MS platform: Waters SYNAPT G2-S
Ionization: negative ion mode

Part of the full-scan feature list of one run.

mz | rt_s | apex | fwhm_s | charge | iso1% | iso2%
199.8522 | 11 | 6.5e3 | 17 | - | - | -
240.8507 | 13 | 2.3e4 | 15 | - | - | -
482.7364 | 13 | 1.3e4 | 15 | - | - | -
195.8840 | 13 | 1.1e4 | 15 | - | - | -
171.9460 | 15 | 6.0e3 | 21 | - | - | -
215.8797 | 17 | 1.3e4 | 17 | - | - | -
476.7388 | 17 | 9.8e3 | 17 | - | - | -
304.9133 | 17 | 8.2e3 | 19 | - | - | -
216.8531 | 17 | 5.8e3 | 17 | - | - | -
433.8054 | 19 | 9.4e3 | 15 | - | - | -
456.8094 | 21 | 1.7e4 | 15 | - | - | -
535.7219 | 21 | 7.4e3 | 19 | - | - | -
390.7796 | 24 | 3.9e4 | 23 | - | - | -
164.9382 | 24 | 2.2e4 | 9 | - | - | -
355.8146 | 24 | 1.2e4 | 15 | - | - | -
231.9312 | 24 | 8.3e3 | 19 | - | - | -
400.7260 | 24 | 8.2e3 | 13 | - | - | -
296.8113 | 26 | 1.6e4 | 23 | - | - | -
520.6913 | 26 | 1.3e4 | 15 | - | - | -
232.9264 | 26 | 9.1e3 | 9 | - | - | -
370.7823 | 28 | 1.8e4 | 13 | - | - | -
465.7203 | 28 | 1.1e4 | 21 | - | - | -
521.6830 | 28 | 1.1e4 | 19 | - | - | -
178.8875 | 28 | 7.8e3 | 19 | - | - | -
362.7767 | 28 | 6.6e3 | 15 | - | - | -
206.9718 | 34 | 3.7e5 | 8 | - | - | -
190.9275 | 36 | 6.3e4 | 8 | - | - | -
248.8984 | 40 | 4.2e5 | 10 | - | - | -
181.0701 | 42 | 3.7e5 | 7 | - | - | -
182.0124 | 45 | 3.4e5 | 11 | - | - | -
357.1011 | 45 | 3.4e5 | 15 | - | - | -
243.0155 | 45 | 3.3e5 | 17 | - | - | -
133.0136 | 45 | 3.0e5 | 11 | - | - | -
159.0294 | 45 | 1.9e5 | 9 | - | - | -
312.9884 | 45 | 1.8e5 | 11 | - | - | -
117.0195 | 45 | 1.5e5 | 11 | - | - | -
809.6632 | 45 | 7.1e4 | 13 | - | - | -
142.9989 | 47 | 6.0e5 | 6 | - | - | -
451.1040 | 47 | 4.0e5 | 9 | - | - | -
212.0228 | 47 | 2.7e5 | 13 | - | - | -
835.2793 | 47 | 2.7e5 | 15 | - | - | -
504.7536 | 47 | 2.3e5 | 11 | - | - | -
209.0258 | 47 | 2.3e5 | 15 | - | - | -
308.0967 | 47 | 2.1e5 | 9 | - | - | -
169.0609 | 47 | 2.0e5 | 10 | - | - | -
176.9348 | 49 | 5.9e5 | 10 | - | - | -
194.9952 | 49 | 4.3e5 | 15 | - | - | -
164.9854 | 49 | 3.2e5 | 10 | - | - | -
101.0241 | 49 | 2.8e5 | 15 | - | - | -
145.0610 | 49 | 2.3e5 | 10 | - | - | -
197.0139 | 49 | 2.2e5 | 26 | - | - | -
243.9577 | 49 | 1.8e5 | 55 | - | - | -
158.9255 | 49 | 1.5e5 | 15 | - | - | -
648.1945 | 49 | 1.5e5 | 17 | - | - | -
348.9260 | 51 | 4.4e5 | 19 | - | - | -
153.0257 | 51 | 4.4e5 | 10 | - | - | -
182.9966 | 51 | 2.9e5 | 17 | - | - | -
500.8271 | 51 | 1.7e5 | 19 | - | - | -
425.0440 | 51 | 1.6e5 | 21 | - | - | -
157.0134 | 51 | 1.6e5 | 14 | - | - | -
103.0393 | 51 | 9.1e4 | 6 | - | - | -
192.9765 | 51 | 5.4e4 | 16 | - | - | -
428.0414 | 53 | 6.0e5 | 8 | - | - | -
128.0347 | 53 | 5.2e5 | 8 | - | - | -
145.0134 | 53 | 3.2e5 | 10 | - | - | -
343.0757 | 53 | 3.0e5 | 10 | - | - | -
170.0453 | 53 | 2.4e5 | 8 | - | - | -
235.0403 | 53 | 2.0e5 | 8 | - | - | -
168.9811 | 53 | 2.0e5 | 23 | - | - | -
173.0907 | 53 | 1.5e5 | 15 | - | - | -
160.0604 | 53 | 1.3e5 | 15 | - | - | -
204.0491 | 53 | 8.1e4 | 12 | - | - | -
179.0014 | 53 | 7.8e4 | 15 | - | - | -
359.0940 | 55 | 3.5e5 | 13 | - | - | -
176.9852 | 55 | 2.1e5 | 10 | - | - | -
321.0779 | 55 | 7.1e4 | 17 | - | - | -
184.9842 | 55 | 5.3e4 | 21 | - | - | -
236.0215 | 57 | 3.9e5 | 12 | - | - | -
242.0291 | 57 | 3.6e5 | 8 | - | - | -
203.9971 | 57 | 2.6e5 | 10 | - | - | -
229.0338 | 59 | 4.3e5 | 9 | - | - | -
333.0840 | 59 | 3.0e5 | 15 | - | - | -
387.0140 | 59 | 2.3e5 | 9 | - | - | -
188.0012 | 59 | 2.2e5 | 17 | - | - | -
470.0888 | 59 | 2.0e5 | 17 | - | - | -
137.0349 | 59 | 1.8e5 | 6 | - | - | -
210.0426 | 61 | 2.7e5 | 13 | - | - | -
174.0143 | 61 | 1.6e5 | 17 | - | - | -
196.9763 | 61 | 1.4e5 | 21 | - | - | -
468.8762 | 61 | 1.4e5 | 15 | - | - | -
332.9506 | 61 | 1.3e5 | 15 | - | - | -
203.0017 | 61 | 1.2e5 | 13 | - | - | -
408.9339 | 61 | 1.2e5 | 9 | - | - | -
222.0459 | 61 | 9.1e4 | 13 | - | - | -
292.9558 | 61 | 8.0e4 | 27 | - | - | -
312.9678 | 61 | 6.1e4 | 10 | - | - | -
486.8500 | 61 | 5.9e4 | 11 | - | - | -
331.0219 | 61 | 5.3e4 | 13 | - | - | -
285.0598 | 63 | 4.4e5 | 17 | 1 | 17 | -
277.0373 | 63 | 4.2e5 | 11 | - | - | -
